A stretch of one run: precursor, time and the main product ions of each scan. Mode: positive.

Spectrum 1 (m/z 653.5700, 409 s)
81.071 (1.58) 130.160 (1.66) 151.025 (1.63)
153.005 (7.96) 155.009 (2.13) 155.021 (9.99)
167.021 (11.49) 169.035 (16.91) 170.038 (2.21)
171.014 (48.63) 172.015 (2.75) 185.030 (75.10)
186.033 (7.23) 200.239 (2.04) 207.089 (2.18)
407.308 (5.03) 419.304 (2.54) 653.573 (100.00)

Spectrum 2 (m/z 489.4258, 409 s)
82.991 (3.04) 85.102 (3.18) 121.104 (2.06)
130.160 (2.97) 385.345 (2.71) 395.313 (2.51)
489.428 (100.00)

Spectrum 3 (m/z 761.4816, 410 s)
761.293 (2.64) 761.483 (100.00)

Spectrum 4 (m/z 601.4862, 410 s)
197.012 (19.49) 198.991 (12.81) 213.006 (33.89)
214.006 (5.29) 214.986 (43.48) 215.985 (6.70)
229.001 (100.00) 230.001 (18.66) 230.980 (7.31)
232.996 (24.40) 247.012 (33.50) 248.012 (6.26)
248.990 (8.17) 267.090 (11.15) 281.105 (11.64)
283.083 (7.75) 297.101 (5.88) 601.485 (65.67)

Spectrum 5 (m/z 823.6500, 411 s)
84.920 (1.08) 200.240 (1.53) 569.680 (1.42)
823.646 (100.00)

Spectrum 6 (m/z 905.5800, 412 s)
176.186 (0.64) 247.208 (0.70) 273.279 (0.67)
380.082 (0.75) 758.083 (0.87) 869.737 (1.08)
870.737 (0.90) 905.580 (100.00)

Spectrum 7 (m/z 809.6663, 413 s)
229.003 (0.56) 809.665 (100.00)

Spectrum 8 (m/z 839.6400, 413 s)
200.239 (0.88) 249.083 (0.70) 259.711 (0.62)
449.804 (0.76) 519.298 (0.67) 821.640 (1.49)
822.649 (1.36) 839.638 (100.00)

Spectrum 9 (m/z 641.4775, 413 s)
171.016 (2.46) 197.014 (0.88) 213.006 (1.99)
214.989 (2.26) 229.001 (6.46) 233.000 (0.93)
247.016 (2.22) 248.992 (0.74) 281.109 (0.56)
283.087 (0.85) 433.308 (0.51) 601.486 (6.22)
602.486 (1.71) 641.478 (100.00)

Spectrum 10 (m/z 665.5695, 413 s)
153.003 (11.76) 155.019 (20.23) 171.014 (100.00)
172.014 (4.29) 391.305 (22.12) 392.308 (3.89)
400.011 (2.44) 407.300 (4.38) 643.587 (15.83)
644.591 (5.06) 665.569 (81.59)

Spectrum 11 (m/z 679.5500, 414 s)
110.879 (0.53) 200.239 (1.24) 396.194 (0.66)
401.368 (0.63) 419.493 (0.72) 439.212 (3.49)
495.275 (4.20) 508.558 (0.69) 551.334 (1.20)
607.404 (2.55) 619.483 (1.28) 663.461 (0.92)
679.548 (100.00)

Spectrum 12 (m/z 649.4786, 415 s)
121.016 (1.06) 147.043 (1.28) 200.240 (2.33)
201.243 (1.32) 204.112 (7.69) 205.118 (1.27)
322.708 (1.03) 322.747 (1.26) 468.357 (16.11)
469.362 (8.55) 490.588 (1.16) 507.898 (1.27)
563.399 (3.83) 625.106 (1.35) 649.481 (100.00)

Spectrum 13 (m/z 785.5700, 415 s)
83.087 (1.55) 106.940 (1.25) 118.960 (1.10)
124.088 (1.64) 147.122 (1.39) 200.240 (1.25)
213.009 (2.37) 229.002 (11.12) 230.004 (1.81)
247.015 (1.98) 509.878 (1.76) 529.058 (1.44)
785.575 (100.00)

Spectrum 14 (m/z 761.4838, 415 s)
761.483 (100.00)

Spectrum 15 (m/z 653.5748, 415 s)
95.087 (2.09) 106.051 (2.57) 145.062 (2.48)
153.005 (6.96) 155.009 (2.44) 155.021 (10.93)
167.019 (11.74) 169.035 (18.77) 171.014 (49.49)
172.016 (2.43) 185.029 (63.77) 186.033 (8.75)
233.192 (2.54) 270.319 (3.05) 407.306 (5.36)
619.471 (12.30) 620.483 (2.23) 653.572 (100.00)

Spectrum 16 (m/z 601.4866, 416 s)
197.012 (15.80) 198.991 (13.00) 213.006 (31.32)
214.006 (6.88) 214.985 (43.99) 215.985 (5.80)
229.001 (100.00) 230.001 (19.18) 230.980 (7.41)
232.996 (22.12) 247.012 (34.23) 248.013 (5.50)
248.990 (8.82) 267.089 (9.74) 281.105 (10.28)
283.083 (6.10) 297.100 (6.67) 601.485 (62.70)

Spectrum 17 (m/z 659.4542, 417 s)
85.103 (3.28) 89.061 (3.38) 153.004 (18.74)
155.019 (25.42) 171.014 (100.00) 172.016 (3.81)
200.238 (4.22) 321.245 (9.91) 377.269 (3.38)
391.305 (21.91) 392.319 (3.16) 407.305 (3.49)
419.264 (22.91) 420.267 (11.54) 491.288 (9.85)
492.287 (8.78) 643.587 (48.97) 644.595 (3.04)

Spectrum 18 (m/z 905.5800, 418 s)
91.058 (1.41) 149.100 (0.63) 338.260 (0.61)
800.055 (0.86) 839.117 (0.69) 905.580 (100.00)

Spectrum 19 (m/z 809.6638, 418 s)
809.665 (100.00)

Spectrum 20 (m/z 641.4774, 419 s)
171.014 (1.74) 213.010 (1.72) 214.989 (2.34)
229.001 (5.93) 232.998 (0.86) 247.016 (1.86)
433.305 (1.01) 601.485 (6.21) 602.489 (1.81)
641.478 (100.00)

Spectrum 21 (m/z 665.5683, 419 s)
153.003 (11.39) 155.019 (21.96) 171.014 (100.00)
172.013 (4.17) 391.305 (15.60) 392.306 (2.95)
407.301 (3.75) 447.347 (2.01) 643.587 (12.17)
644.587 (3.03) 665.569 (77.69)

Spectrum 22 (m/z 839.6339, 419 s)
123.060 (0.70) 273.078 (0.58) 509.350 (0.75)
588.644 (0.69) 821.633 (1.44) 822.640 (1.07)
839.638 (100.00)

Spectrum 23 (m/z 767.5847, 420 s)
80.062 (0.53) 80.067 (0.55) 86.964 (0.62)
138.154 (0.70) 139.912 (0.66) 229.005 (4.46)
233.000 (0.82) 329.246 (0.85) 355.924 (0.72)
419.486 (0.83) 745.598 (0.87) 767.581 (100.00)

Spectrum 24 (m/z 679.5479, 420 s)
139.078 (0.73) 200.239 (1.05) 401.098 (0.78)
439.209 (1.57) 495.267 (6.16) 551.340 (1.29)
552.335 (0.84) 607.399 (1.59) 620.473 (0.75)
663.458 (1.34) 679.547 (100.00)

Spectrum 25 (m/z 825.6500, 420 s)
81.071 (1.57) 197.782 (1.33) 243.902 (1.26)
259.235 (1.35) 290.048 (1.45) 341.375 (1.90)
434.914 (1.69) 519.041 (1.43) 541.232 (1.46)
739.435 (1.80) 825.656 (100.00)

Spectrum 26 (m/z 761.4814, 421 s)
91.058 (0.86) 101.072 (0.90) 362.031 (0.50)
761.483 (100.00)

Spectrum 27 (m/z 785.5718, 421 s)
106.034 (1.07) 191.193 (1.09) 200.238 (7.96)
213.008 (1.33) 229.002 (7.50) 230.001 (1.03)
453.248 (1.20) 466.563 (1.14) 494.361 (1.08)
576.207 (1.08) 785.575 (100.00)

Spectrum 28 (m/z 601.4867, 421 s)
197.012 (16.28) 198.991 (12.94) 213.006 (29.57)
214.007 (7.12) 214.986 (43.09) 215.986 (6.93)
229.001 (100.00) 230.001 (18.85) 230.980 (7.58)
232.996 (21.20) 247.012 (31.67) 248.012 (5.30)
248.990 (9.06) 267.090 (10.70) 281.105 (10.57)
283.084 (6.36) 297.100 (6.38) 601.485 (66.89)

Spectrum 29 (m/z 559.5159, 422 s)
238.791 (0.71) 291.733 (0.69) 350.000 (0.74)
449.471 (0.90) 540.492 (0.76) 559.517 (100.00)

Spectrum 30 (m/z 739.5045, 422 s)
171.013 (11.30) 197.012 (12.23) 213.006 (21.74)
214.989 (27.29) 229.001 (70.70) 230.005 (9.59)
232.996 (11.95) 247.016 (18.95) 248.995 (7.21)
254.967 (8.24) 267.090 (17.33) 281.106 (15.60)
283.090 (12.24) 297.106 (9.54) 307.212 (19.07)
433.298 (100.00) 434.300 (46.78) 435.305 (8.87)

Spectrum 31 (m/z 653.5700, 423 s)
83.087 (1.90) 91.045 (1.40) 95.087 (1.50)
130.160 (1.64) 137.009 (1.72) 153.006 (9.46)
155.019 (13.04) 167.019 (16.26) 168.020 (1.46)
169.035 (19.69) 171.014 (65.92) 172.016 (2.98)
185.029 (66.55) 186.033 (10.72) 200.239 (2.76)
270.318 (2.01) 407.308 (6.13) 653.571 (100.00)

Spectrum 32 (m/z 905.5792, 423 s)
91.059 (0.91) 131.123 (0.59) 193.972 (0.54)
200.240 (1.00) 269.822 (0.54) 303.711 (0.60)
355.072 (0.69) 358.994 (0.59) 359.033 (1.18)
497.774 (0.73) 870.744 (0.65) 905.580 (100.00)

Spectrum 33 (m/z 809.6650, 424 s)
130.160 (0.61) 809.665 (100.00)

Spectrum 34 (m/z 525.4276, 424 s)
85.102 (3.48) 89.060 (14.21) 133.086 (7.11)
171.014 (9.99) 177.113 (2.18) 271.134 (12.76)
272.135 (2.81) 327.204 (1.99) 439.316 (6.86)
440.326 (3.24) 481.380 (2.66) 507.308 (2.89)
507.415 (85.55) 508.418 (43.55) 509.402 (18.20)
510.396 (6.52) 525.426 (100.00)

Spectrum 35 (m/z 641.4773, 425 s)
171.016 (1.55) 213.007 (1.80) 214.985 (1.98)
229.001 (4.75) 247.017 (1.64) 433.304 (0.97)
601.484 (4.93) 602.499 (0.97) 641.478 (100.00)

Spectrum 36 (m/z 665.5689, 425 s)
153.003 (11.48) 155.019 (19.93) 171.014 (100.00)
172.013 (4.29) 172.993 (2.03) 391.305 (18.14)
392.310 (2.18) 407.299 (3.92) 643.586 (15.52)
644.591 (4.23) 665.569 (84.47)

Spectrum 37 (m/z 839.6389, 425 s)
321.048 (0.69) 465.364 (0.98) 509.355 (1.26)
555.170 (0.78) 821.636 (1.04) 839.639 (100.00)

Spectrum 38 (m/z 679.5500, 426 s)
151.101 (0.63) 200.238 (0.79) 201.869 (0.64)
250.289 (0.50) 439.207 (1.25) 495.264 (4.18)
551.340 (2.36) 607.395 (0.96) 608.398 (0.77)
663.465 (1.19) 679.547 (100.00)

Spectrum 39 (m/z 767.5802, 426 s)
91.928 (1.89) 130.160 (0.90) 197.013 (1.36)
198.991 (1.08) 213.008 (1.40) 214.989 (4.32)
229.001 (7.11) 230.980 (0.85) 236.916 (0.85)
250.968 (0.88) 430.838 (0.91) 497.697 (1.08)
501.500 (1.14) 571.982 (0.92) 750.595 (1.36)
767.580 (100.00)

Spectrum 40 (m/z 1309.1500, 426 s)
665.407 (2.77) 665.568 (100.00) 666.467 (2.54)
666.571 (69.58) 667.570 (23.18)

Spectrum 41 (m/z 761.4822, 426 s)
100.113 (0.55) 101.072 (0.66) 255.004 (0.56)
266.289 (0.60) 441.530 (0.53) 726.597 (0.77)
761.483 (100.00)

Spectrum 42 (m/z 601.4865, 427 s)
197.012 (18.14) 198.991 (11.69) 213.006 (30.74)
214.006 (5.81) 214.986 (41.87) 215.986 (6.71)
229.001 (100.00) 230.001 (18.75) 230.980 (7.73)
232.996 (25.22) 247.012 (31.79) 248.012 (5.89)
248.990 (8.45) 267.090 (8.57) 281.105 (10.75)
283.083 (6.49) 297.100 (5.55) 601.485 (57.18)

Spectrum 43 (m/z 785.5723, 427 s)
229.005 (10.39) 247.013 (2.09) 371.261 (1.76)
527.587 (2.58) 614.780 (1.92) 785.574 (100.00)

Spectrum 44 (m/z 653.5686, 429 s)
95.087 (1.49) 151.026 (1.48) 153.004 (8.57)
155.021 (9.70) 167.021 (11.96) 169.035 (13.56)
170.038 (1.81) 171.014 (49.58) 172.016 (2.65)
185.030 (56.74) 186.033 (5.83) 200.239 (2.53)
270.319 (7.97) 407.307 (5.94) 419.308 (1.43)
597.057 (1.44) 624.874 (1.59) 653.571 (100.00)

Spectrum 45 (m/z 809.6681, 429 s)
229.004 (1.01) 809.666 (100.00)

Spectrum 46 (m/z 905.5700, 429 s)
82.939 (0.61) 200.239 (1.40) 405.820 (0.70)
695.759 (0.79) 748.276 (0.82) 870.750 (1.05)
905.580 (100.00)

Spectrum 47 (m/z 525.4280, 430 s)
85.102 (4.07) 89.060 (14.89) 133.086 (6.73)
153.006 (2.63) 171.014 (11.44) 172.016 (2.58)
177.114 (2.42) 271.129 (12.31) 272.134 (2.06)
382.339 (2.55) 439.317 (7.44) 440.323 (1.88)
507.346 (3.93) 507.415 (84.08) 508.418 (44.82)
509.402 (16.54) 510.403 (5.42) 525.427 (100.00)

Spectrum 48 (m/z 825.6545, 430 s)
95.025 (1.68) 182.176 (1.74) 184.893 (1.90)
275.126 (1.67) 825.656 (100.00)

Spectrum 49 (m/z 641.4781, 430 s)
171.016 (1.97) 200.240 (0.53) 213.010 (1.59)
214.986 (2.26) 229.001 (4.75) 233.000 (1.17)
247.016 (1.53) 433.307 (1.54) 601.486 (4.84)
602.500 (1.48) 641.478 (100.00)

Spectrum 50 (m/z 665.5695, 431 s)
153.003 (10.68) 155.019 (19.89) 171.014 (100.00)
172.014 (5.15) 226.951 (2.54) 391.306 (18.43)
392.308 (2.37) 407.301 (4.60) 643.585 (14.31)
644.590 (4.88) 665.569 (72.56)

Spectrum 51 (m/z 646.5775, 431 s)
130.017 (2.66) 200.237 (100.00) 201.244 (17.64)
226.904 (10.33) 506.502 (2.86) 605.496 (2.73)
613.354 (2.97)

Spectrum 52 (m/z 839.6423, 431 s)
90.977 (0.71) 105.978 (0.63) 118.056 (0.65)
521.985 (0.84) 599.398 (0.81) 821.642 (2.68)
822.632 (2.20) 839.638 (100.00)

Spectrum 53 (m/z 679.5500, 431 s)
116.869 (0.71) 171.089 (0.70) 200.240 (3.29)
244.992 (0.71) 351.269 (0.80) 399.891 (0.94)
427.346 (0.72) 429.286 (1.19) 439.211 (2.99)
495.273 (4.56) 551.334 (1.45) 607.398 (2.76)
679.548 (100.00)

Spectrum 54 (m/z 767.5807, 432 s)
96.924 (0.79) 103.045 (0.91) 174.940 (0.86)
213.009 (1.66) 214.990 (3.43) 229.001 (6.76)
232.999 (1.10) 240.242 (0.92) 247.013 (0.83)
248.779 (0.93) 365.256 (0.87) 545.034 (1.13)
563.749 (0.99) 610.846 (0.87) 614.522 (0.92)
636.242 (1.15) 767.582 (100.00)

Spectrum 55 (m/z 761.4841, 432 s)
99.012 (0.60) 101.072 (1.22) 118.012 (0.62)
134.008 (0.61) 198.128 (0.61) 263.169 (0.71)
521.171 (0.69) 587.903 (0.68) 620.867 (0.61)
693.430 (0.77) 761.483 (100.00)

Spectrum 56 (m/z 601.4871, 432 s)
197.012 (17.46) 198.991 (10.29) 213.006 (32.15)
214.007 (5.93) 214.986 (40.99) 215.986 (6.59)
229.001 (100.00) 230.001 (19.49) 230.980 (8.86)
232.996 (22.27) 247.012 (32.08) 248.012 (4.90)
248.990 (8.22) 267.089 (8.28) 281.105 (10.53)
283.084 (7.73) 297.100 (4.71) 601.484 (55.42)

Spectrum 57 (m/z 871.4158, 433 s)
82.018 (1.71) 91.058 (3.43) 188.979 (2.38)
200.240 (3.62) 218.810 (2.17) 233.941 (1.97)
533.924 (1.99) 610.413 (2.34) 871.416 (100.00)

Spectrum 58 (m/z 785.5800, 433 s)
75.051 (1.86) 80.964 (2.37) 85.002 (1.90)
111.889 (1.86) 114.039 (2.07) 121.144 (2.11)
124.089 (2.04) 124.911 (2.14) 188.145 (2.09)
194.984 (2.12) 200.239 (2.54) 213.009 (2.68)
223.999 (2.08) 229.001 (16.41) 232.057 (2.13)
247.014 (2.49) 630.835 (2.47) 785.576 (100.00)

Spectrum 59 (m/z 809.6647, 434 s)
200.239 (0.57) 809.666 (100.00)

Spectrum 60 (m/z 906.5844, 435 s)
101.897 (0.87) 277.046 (0.95) 329.247 (1.82)
906.582 (100.00)

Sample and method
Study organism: Homo sapiens
MS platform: Q Exactive
Preparation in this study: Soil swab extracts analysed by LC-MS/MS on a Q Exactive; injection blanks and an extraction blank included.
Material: soil beneath corpse left hip
Treatment: corpse decomposition
Health: post rupture
Time: 6 days since placement
Setting: pine forest
Title: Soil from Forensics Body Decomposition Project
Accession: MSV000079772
